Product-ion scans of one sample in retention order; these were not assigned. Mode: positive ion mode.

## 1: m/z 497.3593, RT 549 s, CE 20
86.0990 = 76; 104.1102 = 1000; 116.0743 = 127; 184.0775 = 937; 185.0820 = 68; 384.1564 = 92; 478.3385 = 131

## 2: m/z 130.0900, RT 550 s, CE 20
74.0263 = 197; 84.0837 = 1000; 86.0997 = 772; 103.0578 = 337; 130.0903 = 292

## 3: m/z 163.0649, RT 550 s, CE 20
77.0418 = 12; 79.0574 = 27; 91.0575 = 27; 93.0733 = 45; 95.0526 = 11; 103.0575 = 264; 105.0483 = 17; 107.0527 = 26; 120.0847 = 1000; 131.0533 = 19

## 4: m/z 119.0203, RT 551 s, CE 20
65.0410 = 53; 70.0681 = 372; 71.0713 = 782; 77.0414 = 202; 91.0573 = 320; 93.0731 = 168; 95.0523 = 153; 102.0495 = 56; 103.0578 = 1000; 104.0614 = 96; 105.0482 = 334; 117.0774 = 115

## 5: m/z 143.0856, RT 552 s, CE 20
97.0794 = 1000

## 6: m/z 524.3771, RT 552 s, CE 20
104.1107 = 607; 116.0746 = 100; 130.0903 = 76; 184.0780 = 626; 522.3630 = 469; 524.3793 = 1000

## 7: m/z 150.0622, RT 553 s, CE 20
74.0263 = 799; 74.0624 = 104; 75.0290 = 30; 84.0476 = 58; 85.0315 = 45; 87.0293 = 116; 89.0260 = 17; 102.0584 = 326; 103.0586 = 21; 104.0561 = 1000; 105.0407 = 24; 105.0592 = 45; 106.0513 = 39; 133.0358 = 520; 134.0388 = 22; 135.0316 = 17; 150.0630 = 71

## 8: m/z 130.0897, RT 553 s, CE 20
67.0564 = 12; 69.0717 = 12; 74.0266 = 14; 84.0836 = 1000; 85.0867 = 56; 86.0994 = 607; 87.0294 = 19; 87.1030 = 20; 130.0904 = 172

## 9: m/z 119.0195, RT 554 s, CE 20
70.0682 = 319; 71.0713 = 582; 73.0314 = 213; 74.9923 = 124; 77.0084 = 368; 77.0418 = 181; 91.0568 = 276; 93.0729 = 133; 95.0523 = 143; 103.0578 = 1000; 104.0613 = 103; 105.0485 = 292; 117.0774 = 113; 119.0202 = 113

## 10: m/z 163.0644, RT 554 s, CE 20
79.0574 = 33; 85.0320 = 16; 91.0572 = 40; 93.0728 = 42; 95.0530 = 11; 103.0576 = 283; 105.0486 = 15; 107.0523 = 28; 120.0845 = 1000; 131.0531 = 29

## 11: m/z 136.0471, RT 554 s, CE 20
73.0140 = 74; 73.0310 = 480; 74.9926 = 148; 75.0292 = 76; 77.0084 = 342; 90.0408 = 166; 103.0423 = 49; 119.0200 = 1000; 120.0234 = 62; 121.0156 = 69

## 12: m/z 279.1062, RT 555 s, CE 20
74.0263 = 107; 84.0472 = 215; 84.0838 = 163; 88.0424 = 106; 91.0568 = 39; 102.0580 = 33; 104.0565 = 354; 116.0744 = 143; 120.0846 = 207; 130.0531 = 44; 130.0899 = 1000; 131.0927 = 59; 133.0352 = 177; 148.1001 = 121; 150.0628 = 476; 166.0911 = 152; 168.0697 = 31; 175.0914 = 38; 200.0750 = 31; 235.1111 = 33

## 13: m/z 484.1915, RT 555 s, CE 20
104.1101 = 160; 116.0742 = 1000; 130.0903 = 190; 482.3655 = 269

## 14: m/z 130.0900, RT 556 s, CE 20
84.0836 = 1000; 85.0870 = 61; 86.0994 = 688; 87.0291 = 12; 87.1030 = 23; 130.0901 = 215

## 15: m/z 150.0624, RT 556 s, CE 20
74.0263 = 284; 74.0630 = 108; 75.0291 = 19; 84.0471 = 72; 85.0313 = 35; 87.0294 = 134; 102.0581 = 294; 103.0608 = 30; 104.0562 = 1000; 105.0397 = 11; 105.0595 = 39; 106.0528 = 48; 133.0359 = 438; 134.0394 = 22; 135.0323 = 11; 150.0632 = 84

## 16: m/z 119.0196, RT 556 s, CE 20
70.0677 = 246; 71.0717 = 402; 73.0133 = 169; 73.0311 = 654; 74.9928 = 736; 77.0081 = 1000; 77.0410 = 134; 91.0574 = 237; 103.0576 = 994; 105.0473 = 297; 119.0194 = 280

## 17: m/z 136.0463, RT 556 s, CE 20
71.0151 = 40; 73.0137 = 60; 73.0312 = 393; 74.9926 = 180; 75.0292 = 52; 77.0086 = 299; 85.0306 = 28; 86.0999 = 36; 88.0425 = 34; 90.0404 = 202; 119.0198 = 1000; 120.0229 = 50; 121.0160 = 50

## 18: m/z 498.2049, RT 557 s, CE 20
84.0833 = 21; 86.1003 = 16; 104.1105 = 153; 130.0901 = 1000; 131.0937 = 80; 132.1051 = 14; 184.0777 = 187; 185.0807 = 17; 478.3326 = 15; 496.3471 = 318; 498.2053 = 28

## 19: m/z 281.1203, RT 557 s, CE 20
84.0474 = 146; 84.0838 = 169; 86.0999 = 31; 88.0426 = 65; 91.0567 = 29; 102.0580 = 70; 104.0562 = 339; 116.0751 = 23; 120.0846 = 188; 130.0534 = 39; 130.0902 = 1000; 131.0931 = 49; 132.1047 = 29; 133.0361 = 217; 150.0626 = 647; 151.0666 = 28; 152.0594 = 25; 166.0913 = 80; 168.0703 = 25; 175.0911 = 27; 246.0827 = 26; 279.1056 = 45

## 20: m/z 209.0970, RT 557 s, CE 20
72.0837 = 402; 74.0270 = 359; 88.0787 = 110; 90.0945 = 414; 91.0571 = 94; 94.0682 = 1000; 99.0099 = 139; 118.0685 = 519; 120.0475 = 444; 123.0150 = 555; 132.0484 = 142; 133.0357 = 109; 136.0797 = 469; 146.0641 = 664; 150.0614 = 206; 168.0747 = 176; 174.0602 = 174; 192.0702 = 343

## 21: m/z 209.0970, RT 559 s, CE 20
72.0838 = 184; 74.0263 = 364; 88.0793 = 61; 90.0942 = 223; 91.0574 = 84; 92.0522 = 51; 94.0683 = 1000; 95.0717 = 66; 99.0105 = 116; 104.0524 = 97; 118.0685 = 433; 120.0480 = 464; 123.0146 = 235; 132.0475 = 168; 136.0803 = 489; 146.0643 = 631; 147.0667 = 59; 150.0601 = 161; 163.0913 = 64; 168.0734 = 93; 174.0596 = 209; 192.0704 = 189

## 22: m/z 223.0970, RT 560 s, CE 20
85.0317 = 881; 144.0694 = 1000

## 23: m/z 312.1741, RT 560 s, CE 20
84.0837 = 92; 86.0998 = 502; 87.1025 = 20; 130.0901 = 1000; 131.0935 = 83; 132.1059 = 896; 133.1087 = 53

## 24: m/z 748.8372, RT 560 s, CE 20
86.0992 = 80; 130.0905 = 1000; 131.0934 = 51; 132.1058 = 486; 184.0793 = 162; 619.7635 = 125; 620.2629 = 64; 746.6087 = 51

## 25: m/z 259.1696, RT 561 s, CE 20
84.0837 = 207; 130.0901 = 1000; 131.0931 = 58

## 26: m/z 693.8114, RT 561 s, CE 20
86.0993 = 142; 120.0833 = 100; 130.0900 = 301; 132.1057 = 1000; 133.1089 = 65; 166.0892 = 164; 619.7590 = 199; 620.2621 = 148; 620.7633 = 68

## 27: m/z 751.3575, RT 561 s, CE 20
86.0993 = 94; 130.0906 = 1000; 131.0932 = 55; 132.1062 = 761; 133.1093 = 83; 166.0907 = 70; 619.7625 = 113; 620.2690 = 67

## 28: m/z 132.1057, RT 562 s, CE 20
69.0727 = 15; 84.0837 = 502; 85.0870 = 54; 86.0995 = 1000; 87.1029 = 74; 130.0904 = 101; 132.1059 = 17

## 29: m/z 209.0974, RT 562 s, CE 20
72.0836 = 77; 74.0267 = 358; 90.0949 = 106; 91.0578 = 70; 94.0684 = 1000; 95.0715 = 53; 99.0108 = 123; 104.0534 = 64; 118.0687 = 449; 119.0721 = 50; 120.0481 = 558; 123.0151 = 101; 132.0488 = 141; 136.0799 = 477; 146.0641 = 692; 147.0670 = 61; 150.0592 = 156; 163.0910 = 67; 166.0909 = 40; 168.0737 = 44; 174.0596 = 232; 192.0702 = 286

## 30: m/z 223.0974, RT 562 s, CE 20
85.0313 = 1000; 97.0321 = 799; 144.0702 = 706

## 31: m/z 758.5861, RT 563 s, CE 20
86.0997 = 18; 130.0903 = 57; 132.1062 = 30; 150.0627 = 100; 151.0642 = 15; 184.0779 = 717; 185.0810 = 54; 756.5584 = 22; 758.5785 = 1000

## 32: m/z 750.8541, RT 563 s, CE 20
86.0993 = 75; 130.0901 = 589; 132.1058 = 1000; 133.1109 = 60; 166.0897 = 61; 619.7609 = 152; 620.2631 = 97; 685.8135 = 60

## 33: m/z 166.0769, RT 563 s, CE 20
79.0564 = 36; 91.0578 = 33; 93.0730 = 40; 103.0576 = 220; 120.0848 = 1000; 121.0877 = 78; 124.0554 = 37; 149.0504 = 39; 166.0764 = 116

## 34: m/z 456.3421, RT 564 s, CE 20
85.0315 = 107; 130.0902 = 231; 132.1059 = 235; 277.2199 = 71; 379.2566 = 43; 454.3250 = 86; 456.3396 = 1000

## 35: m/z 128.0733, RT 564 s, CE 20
84.0837 = 1000; 85.0868 = 33; 86.0995 = 19

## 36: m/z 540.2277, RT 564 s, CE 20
130.0900 = 1000; 132.1054 = 583; 162.1167 = 221; 540.2324 = 200

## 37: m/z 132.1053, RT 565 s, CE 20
69.0725 = 62; 84.0838 = 213; 85.0872 = 23; 86.0994 = 1000; 87.1027 = 59; 130.0904 = 38; 132.1056 = 14

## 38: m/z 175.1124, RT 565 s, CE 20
70.0679 = 1000; 71.0711 = 43; 72.0830 = 20; 86.0993 = 49; 112.0791 = 516; 113.0826 = 48; 116.0745 = 109; 118.0894 = 41; 129.1064 = 27; 132.1058 = 16; 175.1124 = 41

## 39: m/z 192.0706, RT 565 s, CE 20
86.0995 = 1000; 94.0687 = 127; 99.0099 = 107; 104.0534 = 122; 132.0490 = 179; 132.1064 = 350; 146.0642 = 512; 147.0673 = 111

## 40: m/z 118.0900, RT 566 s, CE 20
70.0681 = 78; 72.0834 = 1000; 73.0870 = 36; 91.0575 = 20; 118.0899 = 132

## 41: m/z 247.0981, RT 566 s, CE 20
70.0676 = 84; 72.0834 = 512; 84.0840 = 80; 85.0314 = 136; 86.0995 = 855; 88.0420 = 96; 90.0580 = 427; 97.0314 = 186; 111.0587 = 122; 114.0701 = 392; 115.0427 = 155; 116.0745 = 318; 118.0902 = 885; 130.0911 = 265; 132.1063 = 1000; 157.0658 = 201; 247.0983 = 662

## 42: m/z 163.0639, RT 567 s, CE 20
77.0416 = 117; 91.0577 = 166; 95.0527 = 618; 103.0575 = 412; 105.0489 = 131; 119.0529 = 179; 120.0489 = 131; 120.0844 = 1000; 123.0482 = 716; 124.0545 = 255; 149.0505 = 358

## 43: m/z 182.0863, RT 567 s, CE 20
85.0317 = 17; 91.0573 = 756; 92.0610 = 64; 95.0523 = 336; 96.0559 = 19; 103.0572 = 25; 105.0479 = 29; 107.0530 = 55; 109.0685 = 33; 118.0688 = 30; 119.0529 = 402; 120.0554 = 43; 121.0685 = 20; 123.0478 = 518; 124.0511 = 46; 136.0473 = 21; 136.0798 = 1000; 137.0834 = 102; 147.0483 = 137; 165.0591 = 231; 166.0621 = 36; 182.0841 = 15

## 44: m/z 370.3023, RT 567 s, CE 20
67.0573 = 14; 69.0732 = 14; 83.0886 = 15; 85.0314 = 1000; 86.0347 = 41; 95.0890 = 21; 109.1038 = 24; 121.1047 = 12; 123.1210 = 22; 144.1061 = 38; 311.2282 = 29; 368.2859 = 285; 370.3015 = 558

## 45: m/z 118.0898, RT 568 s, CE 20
72.0835 = 1000; 73.0870 = 46; 118.0899 = 18

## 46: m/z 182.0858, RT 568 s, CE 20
77.0420 = 16; 85.0324 = 11; 91.0571 = 585; 92.0607 = 45; 95.0522 = 247; 96.0549 = 22; 103.0569 = 25; 105.0487 = 21; 107.0523 = 48; 109.0676 = 32; 118.0689 = 26; 119.0528 = 433; 120.0578 = 26; 121.0674 = 26; 123.0477 = 471; 124.0510 = 36; 136.0796 = 1000; 137.0829 = 99; 147.0484 = 138; 165.0592 = 225; 166.0622 = 34; 182.0862 = 19

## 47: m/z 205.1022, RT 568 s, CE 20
74.0265 = 50; 91.0571 = 38; 115.0581 = 83; 117.0613 = 51; 117.0735 = 57; 118.0688 = 741; 119.0719 = 67; 130.0694 = 104; 132.0847 = 233; 133.0888 = 29; 142.0690 = 129; 143.0769 = 214; 144.0849 = 313; 145.0881 = 25; 146.0644 = 1000; 147.0673 = 91; 155.0653 = 23; 159.0960 = 160; 160.0802 = 25; 170.0644 = 103; 188.0752 = 957; 189.0790 = 116

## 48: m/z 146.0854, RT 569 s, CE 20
65.0410 = 117; 67.0443 = 75; 67.0574 = 47; 74.0084 = 62; 74.0263 = 42; 80.0525 = 48; 82.0680 = 297; 83.0524 = 62; 84.0839 = 238; 85.0319 = 45; 85.0679 = 56; 91.0575 = 538; 92.0608 = 45; 100.0792 = 1000; 101.0820 = 67; 102.0950 = 61; 117.0612 = 91; 118.0690 = 393; 119.0530 = 382; 143.0774 = 47; 144.0850 = 187; 146.0852 = 173

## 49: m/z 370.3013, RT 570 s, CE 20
67.0571 = 11; 69.0729 = 18; 81.0729 = 18; 83.0884 = 14; 85.0312 = 1000; 86.0348 = 43; 95.0891 = 25; 97.0684 = 10; 109.1045 = 19; 121.1050 = 20; 123.1203 = 11; 135.1199 = 11; 144.1057 = 33; 189.1694 = 13; 311.2263 = 23; 368.2856 = 290; 370.3006 = 544

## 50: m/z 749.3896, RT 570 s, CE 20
184.0780 = 16; 418.1985 = 40; 461.2475 = 41; 489.2358 = 48; 518.2675 = 22; 575.2904 = 21; 632.3143 = 25; 749.3922 = 1000

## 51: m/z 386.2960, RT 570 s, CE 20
85.0312 = 54; 95.0887 = 17; 109.1041 = 12; 132.0847 = 20; 136.0796 = 21; 144.0846 = 14; 146.0639 = 80; 159.0959 = 37; 165.0589 = 18; 182.0858 = 40; 188.0752 = 1000; 189.0785 = 111; 205.1021 = 908; 206.1051 = 96; 384.2817 = 29; 386.2960 = 94

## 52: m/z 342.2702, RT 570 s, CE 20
69.0727 = 10; 81.0734 = 11; 85.0314 = 1000; 86.0349 = 36; 95.0887 = 11; 97.1039 = 15; 144.1061 = 31; 163.1525 = 14; 181.1637 = 12; 283.1963 = 37; 340.2533 = 50; 342.2697 = 497

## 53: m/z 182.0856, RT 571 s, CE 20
77.0412 = 15; 91.0572 = 487; 92.0607 = 33; 95.0523 = 200; 96.0554 = 12; 103.0578 = 19; 105.0477 = 16; 107.0525 = 41; 109.0683 = 17; 118.0689 = 26; 119.0529 = 434; 120.0566 = 43; 121.0687 = 28; 123.0480 = 593; 124.0515 = 67; 136.0797 = 1000; 137.0833 = 193; 147.0487 = 272; 148.0517 = 27; 165.0595 = 438; 166.0630 = 55; 182.0863 = 41

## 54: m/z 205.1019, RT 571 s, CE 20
74.0265 = 15; 85.0313 = 1000; 86.0349 = 42; 91.0573 = 16; 115.0577 = 30; 117.0605 = 19; 117.0736 = 22; 118.0687 = 262; 119.0722 = 26; 130.0691 = 34; 132.0847 = 79; 142.0691 = 43; 143.0772 = 61; 144.0847 = 119; 144.1059 = 29; 145.0539 = 96; 146.0642 = 363; 147.0675 = 34; 159.0960 = 62; 170.0644 = 35; 188.0754 = 348; 189.0790 = 48

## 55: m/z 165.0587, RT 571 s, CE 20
65.0414 = 29; 67.0564 = 27; 77.0413 = 120; 85.0313 = 35; 86.0350 = 24; 91.0574 = 268; 95.0524 = 689; 96.0564 = 54; 103.0420 = 27; 103.0582 = 66; 104.0454 = 55; 105.0484 = 142; 109.0682 = 38; 119.0528 = 381; 120.0565 = 39; 120.0845 = 59; 121.0680 = 34; 123.0477 = 1000; 124.0516 = 70; 147.0480 = 125; 163.1199 = 158; 165.0575 = 44

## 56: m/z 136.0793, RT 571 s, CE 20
65.0410 = 77; 77.0429 = 11; 79.0560 = 11; 91.0574 = 1000; 92.0607 = 78; 93.0479 = 11; 94.0440 = 12; 107.0525 = 143; 108.0546 = 13; 108.0843 = 11; 109.0695 = 23; 117.0609 = 11; 118.0689 = 33; 119.0528 = 233; 120.0557 = 34; 121.0424 = 11; 136.0797 = 219

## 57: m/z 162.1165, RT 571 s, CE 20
65.0417 = 7; 77.0410 = 12; 85.0315 = 220; 86.0347 = 10; 91.0573 = 35; 95.0524 = 98; 102.0946 = 190; 103.0423 = 407; 103.0977 = 6; 104.0455 = 20; 105.0481 = 20; 119.0524 = 45; 123.0479 = 136; 147.0490 = 14; 162.1171 = 1000

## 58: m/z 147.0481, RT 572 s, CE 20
64.9298 = 213; 65.0410 = 178; 82.0681 = 188; 84.0839 = 149; 85.0314 = 135; 85.0675 = 73; 87.0475 = 583; 91.0575 = 1000; 92.0607 = 83; 100.0792 = 561; 102.0946 = 77; 103.0574 = 49; 117.0606 = 155; 118.0686 = 881; 119.0529 = 499; 119.0711 = 68; 120.0568 = 49; 121.9702 = 318; 123.9678 = 201; 131.9662 = 71; 133.9628 = 56; 147.0486 = 86

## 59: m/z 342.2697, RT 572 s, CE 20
81.0727 = 12; 83.0880 = 12; 85.0313 = 1000; 86.0345 = 35; 95.0883 = 13; 97.1048 = 10; 107.0885 = 12; 112.0542 = 25; 144.1056 = 36; 163.1523 = 17; 181.1641 = 18; 230.2529 = 14; 283.1959 = 40; 285.2092 = 15; 340.2547 = 44; 340.3987 = 19; 342.2698 = 500

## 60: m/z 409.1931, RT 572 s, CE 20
85.0312 = 26; 112.0546 = 11; 132.0848 = 17; 144.0856 = 12; 146.0643 = 43; 159.0967 = 26; 188.0752 = 1000; 189.0785 = 107; 190.0796 = 11; 204.1285 = 93; 205.1022 = 886; 206.1050 = 93; 207.1079 = 13; 298.3534 = 70; 299.3533 = 10; 407.2275 = 24

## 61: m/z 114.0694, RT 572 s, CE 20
70.0677 = 7; 72.0470 = 30; 72.0844 = 7; 86.0742 = 163; 114.0698 = 1000

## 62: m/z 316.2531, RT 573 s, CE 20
69.0727 = 12; 71.0880 = 12; 85.0315 = 1000; 86.0347 = 29; 88.0420 = 13; 88.0791 = 15; 114.0697 = 772; 115.0730 = 22; 120.0846 = 239; 121.0880 = 182; 144.1063 = 41; 155.1470 = 13; 202.1857 = 21; 203.1439 = 21; 204.1288 = 52; 255.1630 = 19; 256.2697 = 41; 257.1799 = 20; 314.1631 = 25; 314.2379 = 209; 314.3478 = 116; 316.2538 = 295

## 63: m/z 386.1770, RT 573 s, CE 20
85.0316 = 35; 95.0888 = 11; 132.0847 = 22; 136.0666 = 13; 136.0807 = 14; 144.0846 = 16; 146.0640 = 80; 159.0964 = 29; 165.0583 = 18; 182.0861 = 31; 188.0754 = 1000; 189.0789 = 121; 190.0804 = 12; 205.1022 = 826; 206.1054 = 100; 274.2430 = 12; 384.2811 = 25

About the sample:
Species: Homo sapiens
Acquired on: Bruker Impact II QqTOF
Study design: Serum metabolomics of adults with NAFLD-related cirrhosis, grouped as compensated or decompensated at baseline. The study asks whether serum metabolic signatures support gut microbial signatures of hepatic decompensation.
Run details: clinical group: decompensated NAFLD-related cirrhosis; material: serum; method: HILIC; SeQuant ZIC-pHILIC Column; Bruker Impact II QqTOF; chromatography: HILIC; SeQuant ZIC-pHILIC Column
Data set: Cirrhosis-related metabolomics study
